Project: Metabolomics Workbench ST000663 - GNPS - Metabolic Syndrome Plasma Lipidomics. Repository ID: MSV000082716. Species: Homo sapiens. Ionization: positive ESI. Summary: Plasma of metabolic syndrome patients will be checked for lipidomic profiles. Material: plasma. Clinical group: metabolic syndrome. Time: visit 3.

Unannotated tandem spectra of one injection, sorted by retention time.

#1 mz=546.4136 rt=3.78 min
DOMINANT (60-100%): 165.0915,546.4111 | MINOR (5-25%): 205.1272,229.0808,323.2296,341.2435,427.3026,429.3682,486.2713,512.3488,529.3770 | TRACE (0-5%): 371.2457,417.1616,426.2590,486.2317,528.4008,529.3444,544.6542

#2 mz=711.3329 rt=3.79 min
DOMINANT (60-100%): 711.3328 | MINOR (5-25%): 266.9786,538.0122,600.0370 | TRACE (0-5%): 59.0628,135.0627,135.0707,197.0794,414.2653,526.0093,537.0068,537.0264,554.1232,563.2318,583.1258,588.8723,616.0587,651.2234

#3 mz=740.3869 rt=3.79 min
DOMINANT (60-100%): 88.1122,381.2967,740.3763 | MAJOR (25-60%): 382.2938 | MINOR (5-25%): 311.3173,413.2720,475.0052,522.2661,610.2296,617.3835,634.1885,635.1627,680.1312

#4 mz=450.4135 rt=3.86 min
DOMINANT (60-100%): 59.0625,347.3165 | MAJOR (25-60%): 341.0550,433.3847 | MINOR (5-25%): 60.0648,89.0583,151.0956,281.0527,343.0810,391.2878,415.3533,433.1559,433.2086,450.4176 | TRACE (0-5%): 149.0202,252.9870,415.2641,415.3672

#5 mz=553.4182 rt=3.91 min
DOMINANT (60-100%): 553.4149 | MINOR (5-25%): 59.0632 | TRACE (0-5%): 480.4089,488.3980,491.0184,491.1138,493.2476,535.4758

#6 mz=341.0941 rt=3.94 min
DOMINANT (60-100%): 341.0941 | MINOR (5-25%): 73.0482,152.0598,160.9934,228.0885,324.9840,324.9996 | TRACE (0-5%): 91.0535,130.9374,158.9042,158.9967,165.0746,219.0184,239.1322

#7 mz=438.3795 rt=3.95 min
DOMINANT (60-100%): 239.1487,397.2925,421.3590 | MAJOR (25-60%): 257.9630,438.3811 | MINOR (5-25%): 89.0614,133.0860,149.0266,155.0327,173.0509,177.1037,229.9633,275.9777,285.1710,393.2803,415.3048 | TRACE (0-5%): 403.2612,421.2530

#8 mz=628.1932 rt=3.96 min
DOMINANT (60-100%): 355.0703,371.1013 | MAJOR (25-60%): 223.0636,445.1193,628.1933 | MINOR (5-25%): 266.9991,281.0511,285.0096,297.0821,341.0177,429.0878,593.1561 | TRACE (0-5%): 73.0488,207.0317,225.0425,299.0619,359.0287,611.1672

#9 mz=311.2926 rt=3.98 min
DOMINANT (60-100%): 239.2316,294.2113 | MAJOR (25-60%): 67.0562,85.0972,123.1162,292.8790 | MINOR (5-25%): 71.0856,109.1042,221.1163,293.2104,294.1762 | TRACE (0-5%): 57.0728,57.0792

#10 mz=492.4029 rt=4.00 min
DOMINANT (60-100%): 102.1288 | MAJOR (25-60%): 363.1729,475.2905,492.4100 | MINOR (5-25%): 251.0465,307.1146,419.2338 | TRACE (0-5%): 100.1190,363.1476

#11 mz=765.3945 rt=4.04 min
DOMINANT (60-100%): 748.3692 | MAJOR (25-60%): 542.2049 | MINOR (5-25%): 765.3954 | TRACE (0-5%): 294.0871,378.1772,705.4003

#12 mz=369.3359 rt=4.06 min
DOMINANT (60-100%): 369.3393 | MAJOR (25-60%): 177.0128,324.3215 | MINOR (5-25%): 85.0746,266.9768,283.1409 | TRACE (0-5%): 57.0745,85.0648,266.9918

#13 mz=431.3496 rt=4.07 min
DOMINANT (60-100%): 431.3528 | MAJOR (25-60%): 167.0718,298.2822 | MINOR (5-25%): 156.1408,165.0597,174.1497,297.2828,298.3218,413.3686 | TRACE (0-5%): 57.0739,81.0711,96.0872,99.1064,175.1546,239.2340

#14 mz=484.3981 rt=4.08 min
DOMINANT (60-100%): 355.2014,411.2665 | MAJOR (25-60%): 218.0798,231.0787,355.2187,411.2451,424.2876,467.3317 | MINOR (5-25%): 89.0593,101.0562,175.0056,425.3639

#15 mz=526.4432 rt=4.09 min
DOMINANT (60-100%): 526.4404 | MAJOR (25-60%): 88.1136,327.1982 | MINOR (5-25%): 133.0853,136.0611,341.0200,415.0342 | TRACE (0-5%): 177.1108,326.9596,449.3247

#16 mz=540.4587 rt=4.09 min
DOMINANT (60-100%): 102.1287,223.0677,281.0484,523.1136 | MAJOR (25-60%): 299.0599,300.0636,301.0612,327.1996,522.4022,528.6804 | MINOR (5-25%): 71.0887,133.0889,207.0318,223.0561,225.0446,225.0670,282.0460,505.0823

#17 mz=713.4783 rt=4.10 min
DOMINANT (60-100%): 713.4799 | MAJOR (25-60%): 163.1134,219.1723,528.2711 | MINOR (5-25%): 135.0655,416.1448,472.2090,539.0314,540.0319,584.3227,602.0214,615.3992,678.4803 | TRACE (0-5%): 184.0754,413.2853,597.4057,678.5135

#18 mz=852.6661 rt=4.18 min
DOMINANT (60-100%): 462.3926 | MAJOR (25-60%): 444.3820 | MINOR (5-25%): 427.3582,852.6648 | TRACE (0-5%): 166.0854,415.3557

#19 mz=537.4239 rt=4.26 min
DOMINANT (60-100%): 537.4219 | MINOR (5-25%): 59.0622,281.0495,282.0456,390.9546,416.0353,417.1557,417.2872,429.3624,433.2971,435.1617,445.3840,446.3933,451.2983,477.2067,477.2771,477.3278,520.1399

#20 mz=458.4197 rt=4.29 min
DOMINANT (60-100%): 88.1123,416.2993,458.4164 | MAJOR (25-60%): 397.2965,398.3042,440.3675,441.3128 | MINOR (5-25%): 173.0440,237.1492,398.2908 | TRACE (0-5%): 155.0301,174.0545

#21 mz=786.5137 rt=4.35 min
DOMINANT (60-100%): 786.5131 | MINOR (5-25%): 59.0625,184.0726,768.5674 | TRACE (0-5%): 261.1555,355.0666,379.2127,396.2084,396.2383,396.2955,414.2651,613.0234,654.5178,654.5474,661.1191,724.1696,726.4302,768.5880

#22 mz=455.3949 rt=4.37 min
DOMINANT (60-100%): 414.2695 | MAJOR (25-60%): 455.3903 | MINOR (5-25%): 413.2634 | TRACE (0-5%): 141.0894,149.0319,321.2208,397.2948

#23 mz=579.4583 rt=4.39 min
DOMINANT (60-100%): 579.4568 | MINOR (5-25%): 562.4767,562.4988 | TRACE (0-5%): 189.1474,323.2285,433.0045,456.9080,461.2018,506.1954,519.2710,520.2535,535.2304,535.2505,543.4709,544.4052,544.4860,561.4727,562.5266

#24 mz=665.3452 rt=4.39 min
DOMINANT (60-100%): 665.3472 | MAJOR (25-60%): 237.1632 | MINOR (5-25%): 119.0854,133.0656,235.1440,251.1487,279.1223,307.1158,411.1836,441.1939,531.2778,605.4223,656.4840 | TRACE (0-5%): 369.2061,395.1920,411.1578,429.1827,441.1806

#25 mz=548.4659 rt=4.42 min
DOMINANT (60-100%): 548.4626 | MAJOR (25-60%): 88.1127,507.2534,531.2817 | MINOR (5-25%): 119.0889,157.0831,317.1061,339.2842,344.1864,362.1973,451.3696,462.3771,467.3702,468.3908,489.2485,513.2867 | TRACE (0-5%): 72.0462,133.0826

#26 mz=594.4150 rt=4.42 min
DOMINANT (60-100%): 577.3926,594.4210 | MAJOR (25-60%): 119.0841 | MINOR (5-25%): 457.2837,457.3048,505.0788 | TRACE (0-5%): 184.0775,245.2202,307.2257,487.0674,577.4564

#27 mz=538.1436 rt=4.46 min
DOMINANT (60-100%): 223.0631,281.0516 | MAJOR (25-60%): 207.0316,299.0596,521.1214 | MINOR (5-25%): 225.0404,297.0826,503.0976 | TRACE (0-5%): 209.0075,415.0370

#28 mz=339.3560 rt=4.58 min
DOMINANT (60-100%): 158.9962,322.3205 | MAJOR (25-60%): 98.9763,219.0119,304.3100 | MINOR (5-25%): 67.0576,70.0772,83.0879,84.0880,98.1079,109.1004,121.1027,136.1217,159.0327,177.0041,219.0568,256.9560,322.3409

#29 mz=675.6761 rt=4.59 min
DOMINANT (60-100%): 184.0733,338.3431 | MAJOR (25-60%): 185.0761,675.6772 | MINOR (5-25%): 186.0777,303.3055,321.3151 | TRACE (0-5%): 86.0982,135.1160,338.2771,657.5237

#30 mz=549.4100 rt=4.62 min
DOMINANT (60-100%): 549.4102 | MAJOR (25-60%): 489.2477 | MINOR (5-25%): 121.1048,133.1027,135.1219,137.0932,145.1025,147.1165,157.1049,197.1274,201.1613,204.9861,317.1071,361.2579,375.2681,427.3026,469.3445,507.2509

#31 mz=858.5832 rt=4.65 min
DOMINANT (60-100%): 858.5749 | MINOR (5-25%): 184.0729,414.2637,467.2487,468.2512,798.4519,840.5643,840.5839 | TRACE (0-5%): 373.0993,413.2749,672.4344,714.4332,714.4662,758.5045,782.5718,798.5009,826.7862,841.5377

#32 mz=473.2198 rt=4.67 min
DOMINANT (60-100%): 417.1598 | MAJOR (25-60%): 473.2225 | MINOR (5-25%): 147.0206,361.0962 | TRACE (0-5%): 147.1162,165.0321,210.9933,229.0018,305.0360,335.1757

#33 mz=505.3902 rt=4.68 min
DOMINANT (60-100%): 296.9592,417.3763 | MAJOR (25-60%): 320.9151 | MINOR (5-25%): 150.0347,399.3767

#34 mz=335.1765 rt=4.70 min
DOMINANT (60-100%): 335.1742 | MAJOR (25-60%): 256.9693 | MINOR (5-25%): 57.0735,149.0224,159.0820,223.0536,243.1672,243.1755,271.2056,279.1146 | TRACE (0-5%): 283.1378

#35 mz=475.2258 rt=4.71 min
DOMINANT (60-100%): 419.1633,475.2213 | MAJOR (25-60%): 418.1654 | MINOR (5-25%): 147.1213,211.0014,229.0132,248.9079,305.0338,306.0403,335.1850,361.0939,417.1582 | TRACE (0-5%): 147.0246,279.1127,307.0410

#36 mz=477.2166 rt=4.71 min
DOMINANT (60-100%): 335.1773,417.1589 | MAJOR (25-60%): 279.1131,361.0936 | MINOR (5-25%): 213.1609,215.1438,223.0510,243.1759,271.2047,287.0233,305.0338 | TRACE (0-5%): 147.0195,147.1176,159.0804,193.0421,205.0400,227.0844,435.1650

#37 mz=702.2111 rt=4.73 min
DOMINANT (60-100%): 355.0677,371.0984,429.0907,702.2164 | MAJOR (25-60%): 223.0665,281.0519,341.0155,445.1174 | MINOR (5-25%): 267.0014,297.0871,299.0584,315.0983,503.1161,519.1448,643.2931,644.2930,667.1779,685.2035

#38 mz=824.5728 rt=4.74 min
DOMINANT (60-100%): 806.5635,824.5754 | MAJOR (25-60%): 184.0732 | MINOR (5-25%): 621.3065,704.2994,720.2740,722.3058,740.3144,764.3227,764.3660 | TRACE (0-5%): 496.3298,547.4858,638.3361,720.3134,721.3198,738.2938,782.3573,806.6262

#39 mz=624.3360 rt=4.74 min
DOMINANT (60-100%): 511.1906,512.1888,568.2559 | MINOR (5-25%): 223.0499,224.0561,245.1773,273.2139,279.1143,280.1153,281.1232,337.1860,338.1959,435.1490,455.1217,455.1447,456.1152,510.1877,567.2593

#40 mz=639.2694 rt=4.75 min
DOMINANT (60-100%): 622.3107 | MAJOR (25-60%): 510.1870,566.2499 | MINOR (5-25%): 223.0520,279.1147,280.1181,335.1779,336.1807,453.1216,454.1249,509.1835,565.2470,621.3088 | TRACE (0-5%): 215.1437,224.0548,271.2056,272.2090,397.0598

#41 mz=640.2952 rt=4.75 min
DOMINANT (60-100%): 623.3135 | MAJOR (25-60%): 511.1899 | MINOR (5-25%): 454.1252,455.1271,510.1873,566.2493,567.2516,622.3110 | TRACE (0-5%): 223.0517,224.0551,272.2088,279.1139,280.1183,335.1775,336.1806,337.1831,509.1837

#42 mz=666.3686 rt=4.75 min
DOMINANT (60-100%): 621.3096,666.3666 | MINOR (5-25%): 509.1858,565.2433 | TRACE (0-5%): 335.1770,433.1551,453.1197

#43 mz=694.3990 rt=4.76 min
DOMINANT (60-100%): 694.3970 | MINOR (5-25%): 74.0994,579.5362,621.3038 | TRACE (0-5%): 184.0743,335.1774,509.1997,579.5155,621.3378,692.2015

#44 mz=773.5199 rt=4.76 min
DOMINANT (60-100%): 219.1750,773.5209 | MINOR (5-25%): 184.0715,191.1443,622.3130,756.4725,756.5098 | TRACE (0-5%): 153.1414,335.1833,639.3454,713.2078,739.2193

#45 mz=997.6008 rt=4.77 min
DOMINANT (60-100%): 643.2928 | MAJOR (25-60%): 997.6011 | MINOR (5-25%): 622.3146,877.2595,877.2846,895.2671 | TRACE (0-5%): 937.2537,937.3007

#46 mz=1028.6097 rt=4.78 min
DOMINANT (60-100%): 621.3079 | MAJOR (25-60%): 638.3342 | MINOR (5-25%): 565.2440,1028.6101 | TRACE (0-5%): 391.2845,509.1842

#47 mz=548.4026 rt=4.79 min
DOMINANT (60-100%): 548.4032 | MAJOR (25-60%): 376.3946 | MINOR (5-25%): 394.4019,530.3926 | TRACE (0-5%): 155.0091,222.2233,474.3696

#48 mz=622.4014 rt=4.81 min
DOMINANT (60-100%): 510.1870,566.2493 | MAJOR (25-60%): 454.1247,509.1837 | MINOR (5-25%): 223.0517,224.0549,271.2051,272.2083,279.1143,280.1172,335.1768,336.1800,434.1558,453.1219,565.2440 | TRACE (0-5%): 397.0589,398.0628,433.1526

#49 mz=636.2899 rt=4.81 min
DOMINANT (60-100%): 509.1934,619.3038,621.3182 | MINOR (5-25%): 173.1561,184.0778,224.0554,279.1197,397.0567,454.1137,510.1940,565.2363,566.2441,619.2766,622.3051 | TRACE (0-5%): 337.1555

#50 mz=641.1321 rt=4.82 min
DOMINANT (60-100%): 623.3129 | MAJOR (25-60%): 624.3170 | MINOR (5-25%): 510.1858,511.1893,512.1888,567.2520,568.2548 | TRACE (0-5%): 223.0513,224.0537,280.1162,336.1799,337.1812,454.1260,455.1273,566.2485,622.3091

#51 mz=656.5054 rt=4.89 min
DOMINANT (60-100%): 467.3730,656.5101 | MAJOR (25-60%): 383.2442,639.4251 | MINOR (5-25%): 119.0858,583.2424,583.2715,639.3171 | TRACE (0-5%): 109.1032,155.1054,309.3795,429.0859,505.3421,594.2076,621.2383,639.4686,639.4794

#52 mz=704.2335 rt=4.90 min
DOMINANT (60-100%): 355.0699,357.0677,371.1016,373.0990,431.0852,447.1180 | MAJOR (25-60%): 223.0652,281.0510,341.0180,343.0208,356.0702,372.1029,429.0906,430.0903,445.1180,446.1179,669.1715 | MINOR (5-25%): 283.0471

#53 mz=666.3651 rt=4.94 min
DOMINANT (60-100%): 621.3096,666.3672 | MINOR (5-25%): 509.1826,565.2407,649.3278 | TRACE (0-5%): 223.0530,279.1177,335.1768,433.1584,453.1178

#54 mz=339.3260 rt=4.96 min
DOMINANT (60-100%): 158.9980 | MAJOR (25-60%): 98.9763,219.0174 | MINOR (5-25%): 57.0737,71.0884,83.0877,95.0842,98.9929,114.9604,159.0273,159.0382,177.0079,219.0461,219.0574,267.2751,278.9318,279.1098,322.2429

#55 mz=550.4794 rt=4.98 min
DOMINANT (60-100%): 550.4721 | MAJOR (25-60%): 88.1140,508.2809 | MINOR (5-25%): 204.9784,318.1085,335.1328,336.1230,487.3808,490.2499,532.4086 | TRACE (0-5%): 222.9883,490.2265,490.2757,508.2514,532.3890

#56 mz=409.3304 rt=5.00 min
DOMINANT (60-100%): 149.0226,392.2908 | MAJOR (25-60%): 150.0273,165.0921,409.3257 | MINOR (5-25%): 71.0899,122.0343,151.0776,151.1423,163.0725,168.0392,280.1631,307.2344,335.2553 | TRACE (0-5%): 72.0882,167.0337,181.0946,391.3034

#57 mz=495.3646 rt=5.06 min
DOMINANT (60-100%): 419.3521 | MAJOR (25-60%): 495.3683 | MINOR (5-25%): 125.0598,153.0562,413.2678,419.3937 | TRACE (0-5%): 169.0562,253.1445,307.2345,375.3346

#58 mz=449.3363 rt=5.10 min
DOMINANT (60-100%): 59.0628,449.3374

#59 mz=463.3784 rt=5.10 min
DOMINANT (60-100%): 445.3735,445.3971,446.3683 | MAJOR (25-60%): 342.0233,428.3558 | MINOR (5-25%): 111.1199,139.0767,165.0958,177.0839,192.1162,427.3813

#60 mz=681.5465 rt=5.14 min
DOMINANT (60-100%): 681.5515 | MAJOR (25-60%): 622.4777 | MINOR (5-25%): 498.4857,639.3171 | TRACE (0-5%): 331.1313,369.1999,387.1918,433.1534,468.4655,474.4686,492.4662,492.4925,561.3292,561.3481,583.2647,621.3139,646.5049,664.5392

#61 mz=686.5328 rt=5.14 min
DOMINANT (60-100%): 675.5375,686.5308 | MAJOR (25-60%): 184.0724,638.4490 | MINOR (5-25%): 474.4638,514.4528,622.4812,638.4791,656.9951 | TRACE (0-5%): 86.0959,125.0015,357.0796,429.0758,492.4840,498.4865

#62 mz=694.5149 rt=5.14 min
DOMINANT (60-100%): 694.5161 | MINOR (5-25%): 474.4684,492.4749,579.5277,664.9765 | TRACE (0-5%): 184.0704,236.2355,280.2641,286.9390,346.0239,448.7783,587.9827,610.3948,624.4141,628.4068,635.4533,646.4296,654.4175

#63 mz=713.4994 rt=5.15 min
DOMINANT (60-100%): 713.4974 | MINOR (5-25%): 184.0736,638.4527,654.4258 | TRACE (0-5%): 162.9544,416.1916,444.2195,444.2295,475.2586,503.2903,514.4421,514.4589,514.4839,530.4269,530.4432,653.3194,675.5500,697.5373

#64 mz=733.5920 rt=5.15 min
DOMINANT (60-100%): 675.5428 | MAJOR (25-60%): 184.0732 | MINOR (5-25%): 733.5928 | TRACE (0-5%): 673.3844

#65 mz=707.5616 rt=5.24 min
DOMINANT (60-100%): 707.5621 | MAJOR (25-60%): 648.4937 | MINOR (5-25%): 524.5011 | TRACE (0-5%): 184.0740,185.0787,280.2668,492.4800,494.4959,500.4834,518.4896,654.4143,677.9887

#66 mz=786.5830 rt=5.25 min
DOMINANT (60-100%): 786.5942 | MINOR (5-25%): 184.0728,728.5212,751.2260 | TRACE (0-5%): 125.0011,307.1170,529.1752,603.1925,665.4482,689.5140,720.5401,721.5342,724.5201,724.5399,726.5431,756.4907,768.5708,784.0749

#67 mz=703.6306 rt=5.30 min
DOMINANT (60-100%): 184.0736 | MAJOR (25-60%): 185.0766 | MINOR (5-25%): 186.0776 | TRACE (0-5%): 124.9995,685.5564

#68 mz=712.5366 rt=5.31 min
DOMINANT (60-100%): 701.5584,712.5453 | MAJOR (25-60%): 184.0742,664.4661 | MINOR (5-25%): 518.4950,540.4717,677.2087,683.0065 | TRACE (0-5%): 341.0317,500.4763,500.4988,503.0904,695.4822

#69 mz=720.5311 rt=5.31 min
DOMINANT (60-100%): 720.5330 | MINOR (5-25%): 500.4840,518.4944,690.9960 | TRACE (0-5%): 184.0738,185.0764,262.2541,280.2637,346.0153,370.2544,432.2527,461.7896,636.4116,650.4131,654.4210,680.4161,680.4450,718.2057

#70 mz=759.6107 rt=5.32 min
DOMINANT (60-100%): 701.5602 | MAJOR (25-60%): 184.0737

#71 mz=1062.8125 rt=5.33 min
DOMINANT (60-100%): 701.5617,723.5432,1062.8226 | MINOR (5-25%): 184.0732 | TRACE (0-5%): 599.4936,664.4450,664.4902,702.5682

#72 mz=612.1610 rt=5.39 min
DOMINANT (60-100%): 281.0526,355.0726 | MAJOR (25-60%): 223.0626,297.0852,612.1630 | MINOR (5-25%): 207.0291,225.0390,299.0603,373.0771,595.1363 | TRACE (0-5%): 248.9860,266.9951,285.0093,371.0959,371.1169

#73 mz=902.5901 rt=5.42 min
DOMINANT (60-100%): 625.5168 | MINOR (5-25%): 885.5469 | TRACE (0-5%): 339.2897

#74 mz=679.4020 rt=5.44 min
DOMINANT (60-100%): 184.0743 | MAJOR (25-60%): 59.0627,621.3521 | MINOR (5-25%): 185.0789,186.0759 | TRACE (0-5%): 86.0974,661.4850
